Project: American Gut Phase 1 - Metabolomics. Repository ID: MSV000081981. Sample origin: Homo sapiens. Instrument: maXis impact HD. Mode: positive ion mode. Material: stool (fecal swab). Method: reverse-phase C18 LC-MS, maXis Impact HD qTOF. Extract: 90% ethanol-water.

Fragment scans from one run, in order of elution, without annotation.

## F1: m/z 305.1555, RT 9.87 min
```
  (305.159 1.00)
  (170.076 0.06)
  (175.002 0.05)
  (168.039 0.04)
  (212.243 0.04)
  (258.007 0.04)
  (303.139 0.03)
```

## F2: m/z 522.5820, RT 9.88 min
```
  (520.567 1.00)
  (479.328 0.80)
  (311.292 0.61)
  (283.167 0.55)
  (260.937 0.45)
  (502.271 0.45)
  (520.270 0.45)
  (258.249 0.41)
  (451.475 0.39)
  (410.708 0.37)
```

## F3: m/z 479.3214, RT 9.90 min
```
  (479.325 1.00)
  (98.984 0.17)
  (311.139 0.17)
  (432.943 0.11)
  (113.131 0.08)
  (421.188 0.08)
  (253.069 0.07)
  (437.874 0.07)
  (168.035 0.06)
  (190.903 0.06)
```

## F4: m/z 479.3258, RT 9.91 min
```
  (479.324 1.00)
  (98.982 0.14)
  (267.176 0.08)
  (410.984 0.08)
  (124.938 0.08)
  (99.991 0.07)
  (268.188 0.06)
  (311.140 0.06)
  (140.066 0.05)
  (297.253 0.05)
```

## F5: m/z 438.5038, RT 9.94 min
```
  (438.504 1.00)
  (98.984 0.45)
  (379.235 0.09)
  (267.144 0.08)
  (436.478 0.07)
  (286.166 0.07)
  (374.217 0.07)
  (233.021 0.06)
  (436.392 0.06)
  (269.001 0.05)
```

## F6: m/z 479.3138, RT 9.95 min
```
  (311.140 1.00)
  (124.934 0.80)
  (172.992 0.76)
  (98.977 0.71)
  (419.235 0.71)
  (184.881 0.61)
  (234.003 0.61)
  (187.058 0.59)
  (202.936 0.56)
  (242.279 0.56)
```

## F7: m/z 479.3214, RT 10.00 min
```
  (98.983 1.00)
  (356.746 0.87)
  (184.891 0.79)
  (311.077 0.64)
  (226.942 0.60)
  (281.990 0.47)
  (308.281 0.40)
  (437.370 0.40)
  (475.286 0.40)
  (278.043 0.38)
```

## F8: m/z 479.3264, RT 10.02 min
```
  (479.320 1.00)
  (98.984 0.16)
  (124.940 0.12)
  (311.132 0.09)
  (226.948 0.08)
  (158.957 0.08)
  (214.089 0.08)
  (175.082 0.08)
  (313.137 0.07)
  (463.408 0.07)
```

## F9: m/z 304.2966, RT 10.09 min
```
  (304.298 1.00)
  (212.237 0.68)
  (190.020 0.41)
  (91.056 0.37)
  (168.039 0.26)
  (151.990 0.20)
  (302.192 0.14)
  (284.285 0.11)
  (191.011 0.11)
```

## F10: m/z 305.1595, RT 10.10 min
```
  (305.157 1.00)
  (168.036 0.11)
  (190.021 0.06)
  (303.118 0.06)
  (258.007 0.04)
  (170.027 0.04)
  (209.114 0.04)
  (246.100 0.04)
  (215.002 0.03)
  (255.015 0.03)
```

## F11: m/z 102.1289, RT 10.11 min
```
  (101.069 1.00)
  (102.126 0.29)
  (102.087 0.15)
  (102.071 0.13)
```

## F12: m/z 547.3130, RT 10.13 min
```
  (479.322 1.00)
  (547.306 0.22)
  (545.362 0.20)
  (480.326 0.14)
  (381.018 0.12)
  (111.066 0.12)
  (147.019 0.12)
  (168.041 0.10)
  (104.993 0.09)
  (170.031 0.09)
```

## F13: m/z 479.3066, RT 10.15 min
```
  (311.129 1.00)
  (124.933 0.59)
  (162.999 0.48)
  (158.975 0.38)
  (98.984 0.35)
  (209.157 0.33)
  (314.849 0.32)
  (263.955 0.29)
  (232.051 0.26)
  (433.365 0.26)
```

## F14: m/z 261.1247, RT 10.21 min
```
  (148.084 1.00)
  (221.155 0.97)
  (258.279 0.85)
  (206.039 0.76)
  (166.090 0.70)
  (203.115 0.70)
  (90.973 0.64)
```

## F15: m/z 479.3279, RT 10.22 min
```
  (479.322 1.00)
  (98.983 0.20)
  (412.053 0.08)
  (334.991 0.08)
  (242.923 0.07)
  (168.036 0.07)
  (413.047 0.07)
  (158.962 0.07)
  (473.420 0.06)
  (179.059 0.06)
```

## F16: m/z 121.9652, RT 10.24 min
```
  (121.963 1.00)
  (83.061 0.32)
  (82.938 0.22)
```

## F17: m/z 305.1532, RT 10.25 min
```
  (305.155 1.00)
  (91.053 0.20)
  (303.139 0.14)
  (113.065 0.09)
  (190.024 0.08)
  (258.005 0.08)
  (152.009 0.06)
  (168.046 0.05)
  (212.232 0.05)
  (155.961 0.05)
```

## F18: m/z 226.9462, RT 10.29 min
```
  (90.976 1.00)
  (158.964 0.25)
  (184.023 0.05)
  (184.202 0.04)
```

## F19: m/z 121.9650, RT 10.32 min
```
  (121.966 1.00)
  (107.059 0.05)
  (108.066 0.04)
```

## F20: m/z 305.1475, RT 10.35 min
```
  (190.018 1.00)
  (303.137 0.99)
  (212.237 0.83)
  (170.033 0.70)
  (91.054 0.59)
  (104.004 0.45)
  (190.051 0.44)
  (156.016 0.42)
  (147.015 0.41)
  (191.011 0.34)
```

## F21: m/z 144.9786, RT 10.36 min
```
  (121.965 1.00)
  (144.981 0.38)
  (131.961 0.31)
  (85.039 0.05)
```

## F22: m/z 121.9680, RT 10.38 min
```
  (121.966 1.00)
  (122.094 0.40)
```

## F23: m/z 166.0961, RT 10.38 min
```
  (166.097 1.00)
  (124.087 0.55)
  (125.079 0.09)
  (149.076 0.05)
  (136.089 0.04)
  (83.060 0.04)
  (150.064 0.03)
  (133.060 0.02)
```

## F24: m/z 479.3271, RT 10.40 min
```
  (479.322 1.00)
  (98.984 0.13)
  (87.041 0.05)
  (431.282 0.05)
  (226.951 0.04)
  (217.949 0.04)
  (333.970 0.04)
  (265.097 0.04)
  (311.146 0.04)
  (340.967 0.04)
```

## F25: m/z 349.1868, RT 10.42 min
```
  (349.182 1.00)
  (229.069 0.09)
  (90.975 0.08)
  (104.009 0.07)
  (210.009 0.06)
  (305.003 0.05)
  (305.984 0.05)
  (347.196 0.05)
  (213.011 0.05)
```

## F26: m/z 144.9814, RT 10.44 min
```
  (121.965 1.00)
  (144.981 0.38)
  (131.960 0.30)
  (104.044 0.03)
```

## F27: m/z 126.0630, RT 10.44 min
```
  (126.067 1.00)
  (124.085 0.31)
```
